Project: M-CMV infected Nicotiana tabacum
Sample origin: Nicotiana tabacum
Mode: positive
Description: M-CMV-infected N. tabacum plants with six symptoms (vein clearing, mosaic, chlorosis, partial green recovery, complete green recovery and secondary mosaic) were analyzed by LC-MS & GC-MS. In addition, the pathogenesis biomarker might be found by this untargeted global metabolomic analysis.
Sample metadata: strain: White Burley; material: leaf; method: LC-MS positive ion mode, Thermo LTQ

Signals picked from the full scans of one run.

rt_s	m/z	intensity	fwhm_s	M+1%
354	300.4	1.8e4	2	-
354	977.5	1.3e4	6	65
354	787.8	2.4e4	8	-
355	786.7	2.8e4	9	-
355	983.8	2.4e4	5	65
355	636.6	2.2e4	7	-
355	861.9	1.6e4	7	-
355	610.5	1.4e4	11	-
355	705.8	4.1e4	18	-
355	295.9	2.6e4	4	-
355	852.7	1.8e4	14	-
355	551.4	1.7e4	3	-
355	836.8	1.7e4	12	-
355	946.7	1.3e4	3	-
356	551.6	2.9e4	3	-
356	569.6	2.6e4	2	-
356	667.8	2.5e4	4	-
356	905.7	2.3e4	9	60
356	638.5	2.1e4	6	-
356	788.8	1.5e4	10	-
356	432.3	4.6e4	2	21
356	568.5	3.7e4	2	-
356	599.3	3.1e4	2	-
356	666.6	3.0e4	6	-
356	437.6	2.5e4	2	38
356	812.7	2.5e4	5	-
356	854.5	2.2e4	4	-
356	811.7	2.2e4	5	-
356	885.0	1.9e4	5	-
356	810.7	1.9e4	5	-
356	639.6	1.9e4	4	-
356	968.6	1.3e4	3	-
356	996.1	1.3e4	8	-
356	976.6	2.0e4	8	-
356	849.8	1.9e4	6	84
356	854.9	1.5e4	8	-
356	809.7	1.5e4	5	-
356	949.9	1.4e4	2	-
356	683.5	1.4e4	5	-
356	992.7	1.3e4	7	-
